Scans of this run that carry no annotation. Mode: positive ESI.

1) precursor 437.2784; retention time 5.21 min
273.182 6
355.262 100
356.275 16
382.215 7
409.183 39
410.189 9
427.197 25
428.204 8
434.286 29
435.254 6

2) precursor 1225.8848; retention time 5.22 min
355.264 12
373.274 46
374.278 12
391.285 7
799.573 18
800.576 9
817.584 100
818.586 79
819.589 23

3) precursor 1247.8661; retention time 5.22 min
431.277 21
432.281 5
632.412 5
632.914 4
817.584 8
818.587 8
839.565 100
840.568 51
841.572 14
855.531 5

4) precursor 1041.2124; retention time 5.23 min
632.412 100
632.914 74
633.417 31
817.583 45
818.587 22
836.555 50
837.057 52
837.559 29
855.529 47
856.533 24

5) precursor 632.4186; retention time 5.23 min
355.264 100
356.267 27
373.274 46
374.277 10
428.269 7
437.274 7
437.776 5
447.242 6
465.253 11
632.411 5

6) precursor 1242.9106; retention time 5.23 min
426.322 17
431.277 21
632.413 8
817.583 36
818.585 18
834.609 16
835.612 9
839.565 100
840.568 32
855.530 8

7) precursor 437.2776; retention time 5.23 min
355.263 100
356.266 27
373.263 8
400.321 7
407.168 11
409.184 36
410.181 8
427.191 37
428.201 14
434.290 21

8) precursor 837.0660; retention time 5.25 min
355.264 6
373.274 14
426.322 19
431.277 100
432.281 20
632.412 15
632.914 11
633.415 6
817.583 11
818.586 6

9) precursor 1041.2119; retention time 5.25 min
632.412 100
632.913 78
633.414 33
817.582 49
818.584 24
836.555 50
837.057 57
837.558 31
855.530 48
856.536 24

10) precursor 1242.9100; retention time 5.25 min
426.323 17
431.277 21
632.413 9
817.583 36
818.586 19
834.609 15
835.612 8
839.563 100
840.567 34
855.529 9

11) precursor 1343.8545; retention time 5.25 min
839.564 100
840.568 51
841.570 15

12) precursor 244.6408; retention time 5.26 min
81.071 29
105.070 37
107.086 47
170.078 40
196.093 22
197.106 34
206.115 47
215.120 33
224.126 100
233.130 34

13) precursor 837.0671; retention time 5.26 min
355.264 7
373.275 16
426.322 20
431.278 100
432.281 21
449.288 6
632.412 10
632.914 8
817.582 9
818.585 5

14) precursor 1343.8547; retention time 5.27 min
839.565 100
840.568 54
841.573 15

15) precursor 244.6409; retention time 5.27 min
81.070 25
97.969 27
105.070 42
107.086 41
170.079 40
197.108 29
206.114 51
215.119 35
224.126 100
233.130 46

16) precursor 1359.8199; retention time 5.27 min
855.530 100
856.534 48
857.536 13
1263.812 15
1264.826 13
1265.820 6

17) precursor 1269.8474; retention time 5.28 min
817.581 9
855.532 5
856.537 7
857.534 8
861.549 100
862.548 58
863.545 17
864.538 8
879.536 5
1269.842 5

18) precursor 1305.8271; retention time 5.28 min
355.259 13
373.270 14
489.234 42
839.571 13
840.574 30
861.549 13
897.526 100
898.531 53
899.520 65
900.519 41

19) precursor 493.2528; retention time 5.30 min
261.030 7
429.233 11
430.242 7
447.244 33
448.241 17
465.255 41
466.246 11
483.255 9
490.322 100
491.326 37

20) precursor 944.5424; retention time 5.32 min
129.054 9
147.064 11
159.030 11
305.088 10
423.362 89
424.365 28
441.373 100
442.377 33
599.396 21
600.395 10

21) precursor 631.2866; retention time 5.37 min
329.121 41
330.116 14
347.128 64
365.137 79
366.140 13
452.185 19
506.197 19
508.212 43
509.217 18
631.280 100

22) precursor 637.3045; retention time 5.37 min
224.066 26
313.154 21
335.135 100
336.140 17
347.134 39
387.134 40
512.218 25
513.218 14
617.285 23
637.298 36

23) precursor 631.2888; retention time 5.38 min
180.102 18
329.117 37
347.130 87
348.131 23
365.139 100
366.142 18
452.185 24
506.196 18
508.213 54
631.280 79

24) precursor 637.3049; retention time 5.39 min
224.063 16
335.137 100
336.140 24
347.134 29
387.130 17
492.212 13
512.213 19
617.292 21
635.272 17
637.298 49

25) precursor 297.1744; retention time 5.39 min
110.061 23
125.083 30
126.092 37
131.073 93
154.076 51
164.072 17
166.087 100
179.095 17
180.102 55
271.143 17

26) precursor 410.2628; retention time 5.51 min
145.102 28
159.120 26
207.140 24
211.152 25
271.228 20
338.258 22
355.261 100
367.300 25
373.275 29
391.290 38

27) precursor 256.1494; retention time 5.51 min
145.101 20
159.118 19
187.104 14
190.094 14
197.111 19
205.119 16
206.114 53
215.119 90
224.124 100
233.129 35

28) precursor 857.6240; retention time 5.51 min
356.269 7
391.278 6
413.306 53
414.311 17
431.316 100
432.318 30
465.256 5
471.221 13
819.514 12
820.524 6

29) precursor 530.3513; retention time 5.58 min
140.070 21
201.165 7
413.264 7
428.197 8
429.226 11
445.197 9
447.241 19
465.260 5
512.338 7
530.345 100

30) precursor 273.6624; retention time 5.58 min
56.965 6
109.103 6
133.103 7
187.107 12
196.112 11
197.112 9
206.115 39
215.120 47
224.125 100
233.128 32

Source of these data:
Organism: Homo sapiens
Instrument: maXis
Preparation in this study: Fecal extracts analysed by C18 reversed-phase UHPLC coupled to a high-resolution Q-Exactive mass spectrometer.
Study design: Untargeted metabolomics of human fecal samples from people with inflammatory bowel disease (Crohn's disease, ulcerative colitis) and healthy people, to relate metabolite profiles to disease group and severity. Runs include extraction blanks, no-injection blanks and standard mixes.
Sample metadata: clinical group: Crohn's disease; material: feces
Dataset: IBD Severity Part 2 Human Samples
MassIVE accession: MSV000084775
